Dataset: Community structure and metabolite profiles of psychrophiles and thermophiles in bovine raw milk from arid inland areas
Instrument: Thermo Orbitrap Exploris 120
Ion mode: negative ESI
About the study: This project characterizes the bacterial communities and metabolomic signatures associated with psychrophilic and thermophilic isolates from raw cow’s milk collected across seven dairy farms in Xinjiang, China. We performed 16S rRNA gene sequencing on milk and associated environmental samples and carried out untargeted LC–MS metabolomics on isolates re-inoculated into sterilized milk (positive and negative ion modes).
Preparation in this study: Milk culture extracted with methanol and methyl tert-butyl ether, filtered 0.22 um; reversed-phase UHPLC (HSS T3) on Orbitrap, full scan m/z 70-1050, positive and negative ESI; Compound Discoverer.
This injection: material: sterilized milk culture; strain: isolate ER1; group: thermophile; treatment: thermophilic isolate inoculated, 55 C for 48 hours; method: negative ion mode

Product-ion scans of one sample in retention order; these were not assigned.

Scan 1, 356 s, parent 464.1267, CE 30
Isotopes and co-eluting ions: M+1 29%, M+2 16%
<61.9884, 100>

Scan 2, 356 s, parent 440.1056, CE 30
<269.0340, 100>,<271.0332, 50>,<270.0358, 48>,<136.9164, 21>,
<231.1940, 19>

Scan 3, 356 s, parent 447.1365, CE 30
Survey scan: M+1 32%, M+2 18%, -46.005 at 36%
<269.0341, 100>,<270.0348, 8>,<401.1310, 4>

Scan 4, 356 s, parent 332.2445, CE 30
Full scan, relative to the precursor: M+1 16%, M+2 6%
<94.4918, 100>,<149.3531, 96>,<69.1600, 91>,<187.5303, 87>

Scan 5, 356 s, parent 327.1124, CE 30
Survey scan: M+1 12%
<54.0378, 100>,<289.1955, 98>,<186.1714, 95>,<104.9701, 93>

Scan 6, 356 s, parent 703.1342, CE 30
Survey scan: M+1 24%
<497.0780, 100>,<397.0458, 85>,<477.0746, 76>,<281.2483, 47>,
<310.3280, 44>

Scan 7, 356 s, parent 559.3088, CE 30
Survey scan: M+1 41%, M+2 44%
<196.1321, 100>,<539.9617, 99>,<319.0745, 89>,<125.8907, 89>

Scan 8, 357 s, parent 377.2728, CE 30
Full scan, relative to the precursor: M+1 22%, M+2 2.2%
<300.9108, 100>,<209.6386, 98>,<310.5454, 97>

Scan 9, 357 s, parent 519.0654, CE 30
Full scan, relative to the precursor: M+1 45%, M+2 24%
<349.0096, 100>,<348.0123, 84>,<347.0121, 36>,<350.0105, 32>,
<463.0945, 28>,<467.7665, 18>,<61.9020, 18>,<58.0318, 16>,
<76.0999, 16>,<73.0592, 16>

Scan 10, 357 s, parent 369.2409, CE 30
<323.3324, 100>,<168.9899, 99>,<164.1561, 58>,<326.1407, 58>

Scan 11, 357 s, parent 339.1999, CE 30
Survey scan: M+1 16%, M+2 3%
<339.2001, 100>,<96.9602, 1>

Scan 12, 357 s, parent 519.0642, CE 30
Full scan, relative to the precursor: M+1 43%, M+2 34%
<349.0081, 100>,<348.0130, 62>,<116.9289, 37>,<347.0082, 32>,
<463.1026, 24>,<351.0037, 22>,<350.0133, 21>,<513.9238, 17>,
<464.0932, 16>,<72.9736, 14>

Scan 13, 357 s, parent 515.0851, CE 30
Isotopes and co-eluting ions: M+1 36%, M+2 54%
<347.0112, 100>,<461.0982, 21>,<348.0120, 10>,<469.2133, 3>,
<462.0982, 3>

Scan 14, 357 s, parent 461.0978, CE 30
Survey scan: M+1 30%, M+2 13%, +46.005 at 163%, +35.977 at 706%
<461.0982, 100>,<329.0009, 33>,<347.0133, 12>,<443.0932, 8>

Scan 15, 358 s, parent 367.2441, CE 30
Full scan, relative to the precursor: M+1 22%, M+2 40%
<123.3802, 100>,<281.8012, 91>,<96.2969, 91>,<74.0382, 85>,
<107.7645, 82>,<132.0133, 81>,<52.8840, 80>,<66.5693, 77>

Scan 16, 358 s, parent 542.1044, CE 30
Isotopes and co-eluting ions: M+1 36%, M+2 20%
<61.9884, 100>,<401.2907, 7>,<175.9801, 6>,<475.3367, 6>,
<252.8132, 6>

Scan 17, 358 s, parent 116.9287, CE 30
<116.9287, 100>,<99.9259, 2>

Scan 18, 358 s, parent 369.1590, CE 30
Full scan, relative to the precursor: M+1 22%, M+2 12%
<323.3308, 100>,<188.9467, 64>,<168.9896, 59>,<50.0007, 42>

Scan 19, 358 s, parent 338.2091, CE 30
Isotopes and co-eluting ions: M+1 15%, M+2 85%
<338.2091, 100>,<96.9607, 11>,<101.9699, 5>,<306.1273, 5>

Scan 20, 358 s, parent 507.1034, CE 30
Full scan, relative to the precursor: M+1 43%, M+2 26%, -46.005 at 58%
<461.0985, 100>,<462.1007, 13>,<329.0017, 9>,<72.0470, 3>,
<218.9412, 3>,<136.9320, 3>,<496.0953, 3>

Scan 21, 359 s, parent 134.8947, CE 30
<134.8949, 100>,<134.8669, 8>,<134.0475, 1>,<134.9398, 1>,
<134.9225, 1>

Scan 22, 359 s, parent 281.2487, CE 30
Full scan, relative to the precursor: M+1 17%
<281.2488, 100>,<132.5876, 4>

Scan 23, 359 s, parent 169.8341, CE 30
<134.8656, 100>,<169.8343, 35>,<132.8681, 32>,<125.0245, 21>

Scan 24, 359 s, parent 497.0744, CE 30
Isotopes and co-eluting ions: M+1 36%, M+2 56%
<461.0984, 100>,<462.0995, 16>,<274.8826, 6>,<100.9339, 5>,
<329.0019, 4>,<347.0131, 4>

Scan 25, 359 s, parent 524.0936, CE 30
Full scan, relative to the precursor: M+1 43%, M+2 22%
<61.9884, 100>,<391.2340, 41>,<392.2375, 11>,<152.9963, 7>,
<470.2195, 6>,<295.2650, 5>,<469.2124, 4>,<352.9853, 3>

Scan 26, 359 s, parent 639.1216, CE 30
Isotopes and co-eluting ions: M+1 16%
<469.2121, 100>,<470.2121, 52>,<373.0471, 33>,<637.5569, 25>,
<522.5654, 24>

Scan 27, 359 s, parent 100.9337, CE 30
<100.9338, 100>,<73.0296, 1>

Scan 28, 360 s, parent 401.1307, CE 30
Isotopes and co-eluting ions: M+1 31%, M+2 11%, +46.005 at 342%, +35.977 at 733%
<269.0341, 100>,<270.0351, 7>,<251.0231, 5>

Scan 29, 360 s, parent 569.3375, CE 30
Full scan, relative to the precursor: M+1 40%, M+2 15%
<391.2345, 100>,<392.2382, 10>,<61.9883, 4>,<418.6747, 4>,
<278.1716, 3>,<283.2645, 3>

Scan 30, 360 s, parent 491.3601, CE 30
<433.2635, 100>,<434.2657, 13>,<344.1977, 8>,<262.1559, 7>,
<326.1883, 7>,<214.1562, 5>,<146.0613, 5>,<227.1188, 3>

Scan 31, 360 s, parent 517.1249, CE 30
<347.0114, 100>,<349.0092, 46>,<348.0115, 31>,<461.0995, 16>,
<463.0969, 12>,<462.1002, 8>,<347.0630, 6>,<133.9021, 4>,
<300.8971, 4>

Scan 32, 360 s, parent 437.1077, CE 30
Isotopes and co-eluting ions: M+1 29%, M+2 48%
<269.0342, 100>,<270.0341, 10>,<401.1314, 7>

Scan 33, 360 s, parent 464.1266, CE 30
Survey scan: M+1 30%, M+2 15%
<61.9884, 100>

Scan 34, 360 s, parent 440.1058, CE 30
<269.0349, 100>,<270.0351, 40>,<271.0311, 35>,<372.1460, 24>

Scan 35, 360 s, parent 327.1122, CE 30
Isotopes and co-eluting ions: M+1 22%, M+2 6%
<79.0323, 100>,<120.8577, 99>,<56.9357, 88>,<183.0431, 86>

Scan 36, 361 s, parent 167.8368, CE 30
<132.8679, 100>,<167.8367, 39>,<48.8854, 6>,<63.3725, 6>,
<142.4668, 5>,<92.3895, 5>,<62.8781, 5>,<90.4826, 5>,
<127.4479, 5>,<126.1540, 5>,<66.1940, 5>

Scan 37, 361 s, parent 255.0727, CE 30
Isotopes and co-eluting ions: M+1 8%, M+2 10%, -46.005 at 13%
<181.0242, 100>,<251.0778, 93>

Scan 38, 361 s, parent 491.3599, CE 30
<433.2636, 100>,<434.2652, 12>,<433.3391, 4>

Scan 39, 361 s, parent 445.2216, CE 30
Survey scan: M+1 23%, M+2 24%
<299.8975, 100>,<137.9033, 97>,<58.0244, 90>,<429.2136, 85>

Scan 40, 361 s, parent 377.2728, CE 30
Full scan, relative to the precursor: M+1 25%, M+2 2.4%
<226.3491, 100>,<130.4717, 94>,<80.4594, 86>,<233.7895, 84>,
<127.5173, 83>,<155.2405, 82>

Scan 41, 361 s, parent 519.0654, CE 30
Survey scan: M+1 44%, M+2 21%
<349.0104, 100>,<348.0098, 53>,<241.7572, 37>,<350.0120, 33>,
<463.1058, 30>,<437.4528, 23>

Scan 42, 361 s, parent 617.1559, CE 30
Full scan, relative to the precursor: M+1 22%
<431.1095, 100>,<147.5492, 90>,<124.5756, 90>,<88.7585, 87>,
<113.2583, 85>,<72.6335, 83>,<534.1267, 77>,<575.3229, 77>

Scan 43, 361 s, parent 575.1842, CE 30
<274.8811, 100>,<388.9688, 47>,<173.0450, 38>,<406.9794, 18>,
<275.8813, 13>,<389.9666, 10>,<129.0554, 9>,<575.1866, 8>,
<143.1283, 6>,<299.9149, 6>,<199.9699, 6>,<314.0182, 5>

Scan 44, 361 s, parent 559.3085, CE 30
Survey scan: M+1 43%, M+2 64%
<391.2324, 100>,<60.8029, 81>,<185.6604, 65>,<99.1696, 65>,
<128.8170, 65>,<88.8948, 65>

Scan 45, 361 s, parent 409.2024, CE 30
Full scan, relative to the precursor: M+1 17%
<391.2349, 100>,<409.1971, 58>,<273.0782, 15>,<392.2357, 9>,
<272.0937, 4>,<260.9444, 4>,<367.1216, 4>,<134.9452, 4>,
<372.2223, 3>,<218.8015, 3>

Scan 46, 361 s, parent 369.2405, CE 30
<323.3328, 100>,<116.0889, 56>,<168.9903, 54>,<193.0789, 49>

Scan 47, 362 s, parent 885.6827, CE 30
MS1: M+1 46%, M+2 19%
<826.5410, 100>,<333.2811, 92>,<535.2415, 89>,<825.5107, 73>,
<649.6228, 73>,<534.8405, 73>,<631.6288, 69>,<416.0088, 67>

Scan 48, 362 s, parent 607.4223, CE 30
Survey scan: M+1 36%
<551.3099, 100>,<553.3098, 80>,<571.3669, 77>,<393.1953, 69>,
<346.9196, 59>,<477.9068, 50>,<128.9238, 44>,<193.7699, 40>

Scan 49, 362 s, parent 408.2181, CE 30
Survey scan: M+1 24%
<408.2194, 100>,<391.2340, 52>,<272.0934, 18>,<311.1530, 16>,
<223.9369, 10>,<216.8839, 9>,<275.8810, 9>,<115.9924, 8>,
<304.8508, 8>,<303.2053, 7>

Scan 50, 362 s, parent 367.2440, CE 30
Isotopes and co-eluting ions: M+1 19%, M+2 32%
<367.2402, 100>,<231.0670, 62>,<264.1824, 57>,<349.1076, 50>

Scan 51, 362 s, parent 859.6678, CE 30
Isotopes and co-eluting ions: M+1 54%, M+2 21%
<799.6641, 100>,<798.6582, 82>,<168.0432, 51>,<307.2639, 18>,
<800.6678, 12>,<308.2681, 12>,<823.4645, 8>,<283.2665, 6>,
<169.0470, 5>,<309.2806, 4>,<797.6617, 3>

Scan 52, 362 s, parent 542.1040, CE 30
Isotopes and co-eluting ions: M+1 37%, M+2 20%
<61.9884, 100>,<276.8799, 16>,<492.3651, 13>,<215.8582, 12>,
<62.0330, 11>,<131.0769, 11>,<236.9447, 10>

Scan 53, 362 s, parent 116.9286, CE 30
<116.9287, 100>,<99.9259, 2>

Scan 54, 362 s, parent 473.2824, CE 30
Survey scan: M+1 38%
<473.2830, 100>,<61.9883, 2>,<91.9257, 1>,<175.1925, 1>,
<122.0882, 1>,<322.9340, 1>,<351.0032, 1>,<210.8697, 1>,
<258.2329, 1>,<124.8612, 1>

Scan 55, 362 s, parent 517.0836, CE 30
<347.0117, 100>,<349.0108, 49>,<348.0112, 46>,<461.0983, 23>,
<463.0957, 19>,<462.1012, 12>,<203.8142, 8>,<56.0521, 7>,
<357.8992, 7>,<330.7436, 7>

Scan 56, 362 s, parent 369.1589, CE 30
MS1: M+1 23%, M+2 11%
<323.3324, 100>,<168.9902, 76>,<79.0465, 42>

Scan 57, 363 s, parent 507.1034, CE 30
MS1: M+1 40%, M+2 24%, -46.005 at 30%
<461.0987, 100>,<462.1005, 9>,<193.8742, 4>

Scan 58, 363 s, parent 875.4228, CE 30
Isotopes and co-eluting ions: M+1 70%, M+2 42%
<473.2828, 100>,<474.2856, 11>,<116.9290, 4>

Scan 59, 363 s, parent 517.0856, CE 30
<347.0105, 100>,<348.0121, 50>,<349.0094, 47>,<461.0984, 14>,
<249.3027, 10>

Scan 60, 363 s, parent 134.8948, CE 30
<134.8949, 100>,<134.8671, 8>,<134.0475, 1>,<134.9221, 1>,
<134.9394, 1>,<134.9158, 1>

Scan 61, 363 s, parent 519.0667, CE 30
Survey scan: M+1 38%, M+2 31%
<349.0090, 100>,<348.0104, 86>,<100.8499, 54>,<86.3703, 53>,
<133.2341, 46>,<163.7109, 44>,<142.6446, 42>

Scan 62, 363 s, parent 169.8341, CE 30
<134.8656, 100>,<169.8345, 40>,<132.8681, 31>,<125.0249, 21>,
<105.0334, 5>

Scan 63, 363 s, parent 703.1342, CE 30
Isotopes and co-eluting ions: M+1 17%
<477.0758, 100>,<255.2350, 85>,<457.0647, 84>,<267.2327, 80>,
<397.0515, 52>,<417.0523, 51>,<253.2191, 49>,<281.2484, 48>,
<437.0531, 45>,<164.8235, 43>,<193.7950, 42>,<276.0734, 41>

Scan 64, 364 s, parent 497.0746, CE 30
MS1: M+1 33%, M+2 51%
<461.0984, 100>,<462.0970, 15>,<274.8827, 6>,<347.0146, 4>,
<100.9338, 4>,<461.0143, 4>,<329.0013, 3>

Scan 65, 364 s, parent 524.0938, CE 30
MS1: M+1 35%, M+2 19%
<61.9884, 100>,<391.2341, 49>,<392.2401, 16>,<295.2659, 8>,
<469.2140, 4>,<152.9966, 4>,<436.7307, 4>,<404.0638, 3>,
<183.8958, 3>

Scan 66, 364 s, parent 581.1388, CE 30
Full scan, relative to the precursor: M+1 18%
<116.9291, 100>,<202.9610, 76>,<386.9655, 76>,<107.0800, 69>

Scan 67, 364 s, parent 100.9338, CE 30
<100.9338, 100>,<73.0296, 1>

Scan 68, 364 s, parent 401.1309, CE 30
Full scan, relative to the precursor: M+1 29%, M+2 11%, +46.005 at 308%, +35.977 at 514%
<269.0341, 100>,<270.0343, 6>,<251.0232, 6>

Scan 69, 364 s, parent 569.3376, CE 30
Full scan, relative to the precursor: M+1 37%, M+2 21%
<391.2344, 100>,<392.2391, 15>,<523.3313, 4>,<461.0045, 4>,
<283.2649, 3>

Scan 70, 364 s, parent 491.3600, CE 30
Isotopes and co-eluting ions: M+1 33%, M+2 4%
<433.2634, 100>,<434.2656, 13>

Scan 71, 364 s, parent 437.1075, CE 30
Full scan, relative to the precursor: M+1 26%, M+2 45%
<269.0343, 100>,<270.0345, 10>,<401.1355, 6>,<269.0716, 4>

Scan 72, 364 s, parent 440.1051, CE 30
<269.0345, 100>,<270.0353, 56>,<271.0316, 45>,<113.9563, 36>,
<89.9159, 32>,<368.2255, 31>,<420.1241, 30>,<90.9743, 27>,
<189.8071, 26>

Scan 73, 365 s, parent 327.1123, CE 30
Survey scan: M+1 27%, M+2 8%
<119.7548, 100>,<123.3689, 98>,<50.8174, 87>

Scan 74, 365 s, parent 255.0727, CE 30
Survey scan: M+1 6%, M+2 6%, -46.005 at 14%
<199.8979, 100>,<55.9819, 99>
